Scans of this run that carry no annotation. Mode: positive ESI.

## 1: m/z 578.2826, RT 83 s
129.1079 100
215.1443 54
183.1552 52
229.1601 39
182.0495 37
316.1922 34
263.0750 25
211.1500 21
240.1400 20
376.1958 15
351.1716 12
185.0963 12
171.0822 11
332.1316 11
350.1432 10
514.2955 10
465.2509 9
312.1958 8
343.2394 8
70.0714 8
268.1346 8
203.1090 8
368.1994 7
246.0479 7
317.1964 7
84.0863 7
219.1395 6
259.0851 6

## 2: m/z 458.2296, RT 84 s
230.1198 100
215.1451 91
201.1299 43
213.0912 31
70.0728 27
231.1223 20
167.0862 19
216.1473 18
169.1404 14
86.1030 14
84.0517 13
202.1334 12
129.1076 11
201.0943 9
195.0840 9
133.0658 9
229.1235 9
147.1197 9
241.0889 8
102.0606 8
183.1204 8
229.1631 8
141.1068 8
440.1332 7
110.0755 7
129.0711 6
130.0927 6
181.0994 5

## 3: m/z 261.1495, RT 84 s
110.0772 100
86.1029 38
70.0726 30
84.0508 28
244.1701 17
130.0913 13
84.0867 12
227.1215 11
157.1380 11
156.0837 11
129.1066 10
120.0881 10
147.1192 9
96.0521 8
130.0552 7
162.1071 6
83.0662 6
102.0617 6
209.1070 6
93.0522 5
116.0761 4
98.0649 4
138.0730 4
223.1660 4
167.0868 4
122.0650 4
146.0677 3
139.0904 3

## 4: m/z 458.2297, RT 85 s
215.1443 100
230.1198 98
201.1292 48
70.0715 33
216.1482 21
213.0906 16
86.1028 15
141.1089 15
169.1401 15
129.1077 13
133.0660 13
231.1205 13
84.0509 12
167.0856 12
102.0610 12
440.1348 9
183.1186 8
241.0848 8
195.0798 7
185.0987 7
229.1581 6
84.0872 6
211.1159 6
183.1560 6
71.0753 5
155.0856 5
147.1212 5
311.0905 5

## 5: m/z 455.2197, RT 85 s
215.1454 100
230.1185 82
201.1273 33
70.0722 29
213.0917 26
216.1466 18
129.1067 14
180.0823 9
86.1037 9
195.0828 9
84.0510 8
169.1385 8
156.1076 7
102.0599 7
241.0892 7
133.0671 7
244.1343 7
183.1207 6
141.1112 5
229.1246 5
231.1217 5
167.0888 5
209.0974 4
147.0823 4
436.2399 4
130.0543 4
185.0979 4
110.0758 4

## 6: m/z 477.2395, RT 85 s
229.1599 100
151.0702 31
157.1027 28
245.0833 24
214.0570 21
217.0865 20
203.1082 20
86.1033 19
249.0960 19
168.0720 19
243.1407 19
183.1192 18
150.0614 17
244.0959 17
229.1258 16
378.1341 16
214.1240 14
231.1036 14
199.0759 13
230.1646 12
188.0777 12
102.0611 12
101.0775 12
244.1456 11
312.1960 10
216.1017 10
169.1050 10
173.1317 10

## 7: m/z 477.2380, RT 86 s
229.1593 100
157.1027 47
151.0678 42
150.0618 40
217.0872 33
86.1032 29
214.0594 23
168.0717 23
245.0839 23
249.0952 23
214.1225 21
243.1382 21
102.0607 20
203.1079 19
244.0989 18
70.0723 17
378.1309 17
72.0891 16
216.1015 15
229.1263 15
188.0766 14
201.1288 13
230.1642 12
199.0777 12
237.1255 11
140.0754 11
263.0691 11
130.0577 11

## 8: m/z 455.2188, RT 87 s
215.1448 100
230.1183 63
70.0725 27
213.0918 26
201.1291 22
216.1466 16
102.0603 15
129.1060 14
195.0831 13
167.0864 10
86.1039 9
229.1638 9
169.1407 9
231.1217 9
148.0652 9
180.0807 8
141.1089 7
229.1253 7
84.0509 7
202.1313 7
241.0858 7
133.0655 6
181.1041 6
156.1075 5
110.0761 5
147.1187 5
71.0759 5
234.1483 5

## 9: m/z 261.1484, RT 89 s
110.0775 100
86.1026 25
84.0516 17
70.0722 16
147.1189 10
244.1707 10
129.1086 10
130.0551 9
96.0520 9
84.0866 9
130.0929 9
120.0869 8
156.0819 7
157.1397 7
223.1598 7
142.0544 6
227.1203 6
111.0777 5
228.1199 4
166.0681 4
178.1367 4
162.1076 3
181.1119 3
136.0811 3
95.0633 3
167.0869 3
93.0490 3

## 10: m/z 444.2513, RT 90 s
230.1189 100
244.1340 86
147.0825 47
173.1344 22
213.0922 20
86.1031 19
130.0558 17
70.0727 16
227.1083 13
185.1711 12
245.1368 12
133.0666 11
231.1224 9
169.1389 7
102.0612 5
84.0504 4
159.0968 4
197.1335 3
174.1349 3
201.1298 3
329.1892 3
228.1089 3
71.0753 2
116.0760 2

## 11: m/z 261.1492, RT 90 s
110.0772 100
86.1030 25
84.0511 25
70.0736 18
120.0867 16
244.1698 15
84.0883 12
130.0929 10
130.0552 10
129.1078 9
227.1210 9
156.0813 8
142.0569 7
93.0510 6
197.1368 6
235.1264 6
132.1075 6
95.0653 6
147.1172 6
143.1243 5
223.1576 5
102.0588 4
234.1249 4
96.0501 4
157.1393 3
111.0841 3
115.0931 3

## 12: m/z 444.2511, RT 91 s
244.1348 100
230.1190 100
147.0824 59
173.1342 27
213.0924 25
70.0726 22
86.1025 17
245.1381 16
130.0559 14
227.1077 13
133.0664 10
185.1708 10
231.1215 7
169.1398 7
148.0844 4
102.0616 4
201.1304 4
213.1650 3
159.0966 3
174.1364 3
170.0635 3
84.0518 3
116.0760 3
197.1340 3
229.1212 2
244.0912 2

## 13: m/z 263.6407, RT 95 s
110.0769 100
84.0508 21
86.1030 16
227.1185 11
142.0551 9
96.0507 9
70.0721 9
244.1721 8
129.1082 7
111.0799 6
166.0671 6
84.0882 6
223.1573 6
83.0672 5
130.0573 5
120.0875 4
156.0846 4
93.0515 4
178.1396 4
95.0658 4
147.1219 3
209.1082 3
234.1291 3
251.1558 3
102.0624 2
255.1353 2
143.1217 2
157.1381 2

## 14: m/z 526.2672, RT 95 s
227.1203 100
110.0768 75
341.2235 66
526.2678 29
244.1358 26
244.1722 22
397.2279 21
228.1232 19
342.2265 15
437.2192 12
308.1778 12
508.2551 12
226.1242 12
209.1076 11
230.1519 11
187.0790 10
86.1029 10
343.2374 9
524.2477 8
157.1399 8
181.1118 7
169.0668 7
340.2001 7
166.0670 6
226.1577 6
129.1100 6
187.1129 6
111.0791 6

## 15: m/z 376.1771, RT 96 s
181.0654 100
199.0773 80
132.1077 72
102.0611 70
201.1290 69
86.1027 63
84.0508 52
217.0870 48
247.1341 26
227.0714 26
88.0463 26
139.0558 24
166.0923 23
155.0870 18
187.1127 18
141.1071 16
182.0486 13
154.0561 11
136.0446 11
245.0828 11
182.0683 10
183.1183 10
157.0687 10
133.1117 10
212.0967 10
229.1242 9
156.1063 9
172.0660 8

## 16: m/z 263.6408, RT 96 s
110.0770 100
86.1027 21
84.0509 20
227.1189 16
143.1243 9
70.0718 8
84.0880 7
129.1085 7
142.0570 6
147.1206 6
96.0511 6
209.1053 6
223.1606 6
244.1710 5
111.0793 5
138.0712 5
130.0912 5
181.1160 5
156.0805 5
255.1390 5
83.0667 4
166.0651 4
130.0554 4
234.1288 3
157.1401 3
251.1526 3
178.1389 3
87.1061 3

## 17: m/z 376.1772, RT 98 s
181.0665 100
199.0766 70
86.1029 68
132.1077 56
102.0613 55
84.0508 50
201.1288 48
217.0873 48
247.1340 32
139.0552 25
212.0973 22
227.0724 21
155.0867 18
166.0923 16
187.1129 15
141.1073 15
245.0821 14
88.0460 14
183.1185 10
153.0697 9
156.1090 9
202.1313 8
157.0676 7
172.0642 7
154.0559 7
136.0466 7
155.1228 7
200.0788 7

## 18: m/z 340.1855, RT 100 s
110.0768 100
155.0987 49
266.1304 49
323.1528 43
305.1431 29
249.1059 29
70.0718 28
288.1125 28
147.0830 16
244.1355 14
130.0550 13
227.1074 13
287.1338 12
260.1193 10
221.1095 10
186.0922 9
111.0806 8
248.1185 7
306.1410 7
267.1385 7
86.1031 7
141.0734 6
84.0517 6
138.0711 6
176.0885 6
289.1170 6
136.0815 6
324.1549 5

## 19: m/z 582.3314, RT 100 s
129.1083 100
582.3333 61
215.1442 44
240.1411 20
183.1549 13
351.1695 13
229.1591 11
343.2382 10
352.1545 10
240.1020 9
182.0511 9
230.1618 9
84.0867 8
184.1573 8
368.1979 8
263.0781 7
130.1120 6
216.1468 6
183.0544 6
316.1901 6
465.2508 6
132.1096 5
317.1915 5
211.1495 5
376.1910 5
564.3165 5
212.1074 5
129.0715 4

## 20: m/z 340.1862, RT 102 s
110.0773 100
266.1299 42
155.0985 41
323.1512 40
70.0720 36
305.1413 32
288.1151 31
249.1023 26
130.0564 21
147.0820 20
244.1353 16
227.1087 13
260.1203 11
248.1180 10
111.0794 10
86.1033 9
186.0933 9
324.1548 9
84.0510 8
221.1084 8
168.0809 7
141.0721 7
176.0862 6
287.1348 6
267.1298 6
138.0739 5
120.0864 5
306.1302 5

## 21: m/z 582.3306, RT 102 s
129.1080 100
582.3302 48
215.1442 43
183.1555 14
240.1386 11
230.1638 10
229.1605 10
465.2533 8
343.2424 8
84.0869 8
352.1550 7
376.1756 7
132.1072 7
182.0512 7
351.1748 7
216.1483 6
368.2001 6
129.0737 5
358.1687 5
245.0831 5
184.1591 5
217.0860 5
199.0782 5
247.1334 5
183.0545 4
263.0753 4
86.1025 4
212.1522 4

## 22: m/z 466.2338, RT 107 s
466.2339 100
338.1729 41
188.0764 24
421.2096 20
375.2448 15
464.2572 15
447.2269 14
339.1237 14
449.2132 12
152.0393 10
422.2144 10
320.1637 9
130.0535 9
241.1234 9
436.2297 9
84.0500 8
169.0647 8
147.1170 7
339.1790 7
147.0823 7
120.0874 6
86.1024 5
146.0651 5
70.0724 5
450.1609 5
110.0786 5
266.1169 5
183.1552 5

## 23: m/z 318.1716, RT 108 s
86.1035 100
132.1076 97
143.1240 82
84.0514 73
141.0717 40
189.1280 33
102.0612 32
159.0828 17
113.0780 15
169.0655 15
130.0558 9
171.1200 9
87.1060 8
96.0514 7
173.1342 6
110.0760 6
144.1271 6
142.0550 5
146.0655 5
148.0692 5
254.1511 4
72.0883 4
187.0737 4
85.0362 4

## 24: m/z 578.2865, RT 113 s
183.1553 100
229.1611 74
182.0500 60
316.1928 59
129.1080 51
263.0750 49
211.1509 42
188.0761 34
215.1453 31
376.1914 24
185.0980 23
171.0820 21
246.0468 21
240.1394 20
132.1079 20
352.1531 20
217.0867 20
245.0822 19
247.1375 17
199.0789 17
514.2910 17
350.1417 15
312.1968 15
205.1035 13
268.1360 12
259.0800 12
102.0617 12
84.0875 12

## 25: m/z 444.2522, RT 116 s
244.1351 100
147.0825 55
230.1196 31
173.1338 27
130.0561 19
70.0727 16
227.1079 14
245.1381 12
86.1032 10
213.0925 8
148.0852 4
84.0498 4
169.1393 4
185.1720 4
188.0762 3
201.1295 3
102.0616 3
133.0677 3
159.0979 3
231.1199 2
197.1351 2
228.1122 2

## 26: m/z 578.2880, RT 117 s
229.1609 100
183.1541 98
316.1938 80
182.0495 62
263.0748 61
129.1080 57
211.1493 49
188.0771 48
215.1444 33
185.0983 32
376.1964 31
217.0886 30
350.1445 29
514.2969 22
171.0836 21
268.1394 21
332.1324 21
312.1944 19
173.1339 19
230.1648 18
259.0802 17
246.0480 17
350.2116 17
352.1536 15
132.1073 15
219.1391 15
184.1586 14
203.1065 14

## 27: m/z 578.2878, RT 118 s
183.1554 100
229.1593 65
263.0750 57
182.0508 56
316.1933 55
211.1494 45
129.1086 45
188.0765 39
376.1937 31
171.0828 31
215.1449 27
332.1335 21
312.1977 19
245.0816 17
185.0986 17
230.1616 16
352.1527 16
246.0491 16
132.1099 15
514.2943 15
259.0806 14
240.1405 13
268.1360 13
201.1316 13
86.1036 12
350.1436 12
445.2085 12
217.0895 12

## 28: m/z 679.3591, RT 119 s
436.2350 100
679.3614 96
244.1347 69
266.1320 69
408.2425 47
323.1531 40
155.0981 32
110.0774 27
437.2377 21
305.1407 19
249.1013 17
622.0394 14
147.0816 14
245.1371 11
271.1826 10
324.1552 9
542.3036 9
267.1348 8
299.1760 8
409.2428 7
186.0943 6
373.1969 6
288.1145 6
676.3580 5
248.1211 5
357.2126 5
188.0779 5
215.1434 5

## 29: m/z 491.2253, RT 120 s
229.1604 100
182.0516 53
203.1091 37
171.0823 24
86.1041 18
70.0730 17
147.1198 15
230.1631 15
244.1707 14
245.0796 13
102.0606 13
263.0761 13
231.1023 12
262.1453 12
130.0950 11
84.0513 11
215.1449 11
246.0493 10
154.0553 9
217.0863 9
140.0769 9
185.1013 9
188.0786 8
199.0776 8
229.1244 8
244.0997 8
164.0422 7
244.1348 7

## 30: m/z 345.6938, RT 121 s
173.1346 100
86.1031 98
130.0926 62
129.1096 57
262.1457 57
84.0877 53
147.1187 41
127.0934 36
201.1284 33
183.1199 33
72.0874 30
128.1141 22
155.1256 21
197.0968 20
101.0764 16
74.0677 16
226.1274 15
209.1008 15
84.0505 14
102.0615 14
155.0856 14
187.1497 13
120.0714 12
174.1361 11
187.1133 11
138.0982 10
122.0773 10
156.1110 10

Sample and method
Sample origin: Staphylococcus aureus
Acquired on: maXis
Preparation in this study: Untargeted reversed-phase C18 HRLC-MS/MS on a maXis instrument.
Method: RP-C18 untargeted LC-MS/MS, maXis
Medium: RPMI
Title: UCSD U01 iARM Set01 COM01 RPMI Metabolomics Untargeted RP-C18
